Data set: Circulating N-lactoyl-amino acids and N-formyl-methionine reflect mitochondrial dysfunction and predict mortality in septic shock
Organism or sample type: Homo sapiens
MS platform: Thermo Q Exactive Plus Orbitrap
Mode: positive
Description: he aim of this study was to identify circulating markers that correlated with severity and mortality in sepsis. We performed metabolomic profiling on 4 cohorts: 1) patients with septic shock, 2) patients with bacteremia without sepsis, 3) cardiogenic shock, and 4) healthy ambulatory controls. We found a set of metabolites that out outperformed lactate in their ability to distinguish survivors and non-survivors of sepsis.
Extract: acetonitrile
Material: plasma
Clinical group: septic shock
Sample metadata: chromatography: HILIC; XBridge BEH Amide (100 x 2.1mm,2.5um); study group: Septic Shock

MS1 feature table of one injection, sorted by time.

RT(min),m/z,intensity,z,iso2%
3.80,187.096,1.1e5,-,-
3.80,217.041,1.0e5,-,-
3.80,479.229,1.0e5,-,-
3.82,138.055,1.2e6,-,-
3.82,369.152,9.5e5,-,-
3.82,128.071,5.5e5,-,-
3.82,80.948,4.4e5,-,-
3.82,299.139,3.6e5,-,-
3.82,450.176,2.7e5,-,-
3.82,218.042,2.5e5,-,-
3.82,100.112,2.4e5,-,-
3.82,221.092,2.4e5,-,-
3.82,313.175,2.2e5,-,-
3.82,477.259,1.9e5,-,-
3.82,197.140,1.9e5,-,-
3.82,461.108,1.9e5,-,-
3.82,448.199,1.6e5,-,-
3.82,482.192,1.5e5,-,-
3.82,492.316,1.5e5,-,-
3.82,401.210,1.5e5,-,-
3.82,483.199,1.3e5,-,-
3.82,385.126,1.3e5,-,-
3.82,109.101,1.0e5,-,-
3.82,286.038,8.2e4,-,-
3.82,279.159,8.0e4,-,-
3.84,122.081,1.0e6,-,-
3.84,506.123,9.0e5,1,-
3.84,246.043,8.4e5,-,-
3.84,428.194,7.7e5,1,-
3.84,118.065,7.4e5,-,-
3.84,264.054,7.1e5,-,-
3.84,431.097,7.0e5,-,-
3.84,642.384,6.8e5,1,-
3.84,166.086,5.0e5,-,-
3.84,274.119,4.5e5,-,-
3.84,287.100,4.3e5,-,-
3.84,308.017,2.7e5,-,-
3.84,337.142,2.5e5,-,-
3.84,100.022,2.4e5,-,-
3.84,329.080,2.4e5,-,-
3.84,194.102,2.2e5,-,-
3.84,229.118,2.1e5,-,-
3.84,647.340,2.1e5,-,-
3.84,306.125,2.1e5,1,-
3.84,212.113,2.0e5,-,-
3.84,625.358,1.9e5,-,-
3.84,275.160,1.9e5,-,-
3.84,159.065,1.5e5,-,-
3.84,125.071,1.4e5,-,-
3.84,490.127,1.4e5,-,-
3.84,570.320,1.4e5,-,-
3.84,458.147,1.3e5,-,-
3.84,228.098,1.2e5,-,-
3.84,455.110,1.2e5,-,-
3.84,141.055,1.2e5,-,-
3.84,474.224,1.1e5,-,-
3.84,289.107,1.1e5,-,-
3.84,225.112,1.1e5,-,-
3.84,288.054,1.0e5,-,-
3.84,362.081,9.9e4,-,-
3.84,177.076,8.8e4,-,-
3.86,360.069,1.3e6,1,-
3.86,473.156,7.1e5,1,-
3.86,143.107,4.8e5,-,-
3.86,331.115,4.4e5,1,-
3.86,355.113,4.2e5,-,-
3.86,528.317,4.0e5,1,-
3.86,144.044,4.0e5,-,-
3.86,338.087,3.7e5,-,-
3.86,309.133,3.7e5,-,-
3.86,217.068,3.6e5,-,-
3.86,464.112,3.4e5,-,-
3.86,298.115,3.3e5,-,-
3.86,269.138,3.2e5,-,-
3.86,269.088,3.1e5,-,-
3.86,392.122,2.9e5,1,-
3.86,369.133,2.7e5,-,-
3.86,225.061,2.6e5,-,-
3.86,533.272,2.4e5,-,-
3.86,300.057,2.3e5,-,-
3.86,151.039,2.0e5,-,-
3.86,460.217,1.9e5,-,-
3.86,376.043,1.9e5,-,-
3.86,125.096,1.7e5,-,-
3.86,275.090,1.6e5,-,-
3.86,155.070,1.6e5,-,-
3.86,253.109,1.5e5,-,-
3.86,84.056,1.5e5,-,-
3.86,445.121,1.4e5,-,-
3.86,362.181,1.4e5,-,-
3.86,335.124,1.4e5,-,-
3.86,539.248,1.3e5,-,-
3.86,251.075,1.1e5,-,-
3.86,366.129,1.1e5,-,-
3.86,249.021,1.0e5,-,-
3.86,222.076,9.5e4,-,-
3.86,209.117,9.3e4,-,-
3.86,251.128,8.3e4,-,-
3.86,495.138,8.2e4,-,-
3.88,246.170,1.1e6,1,-
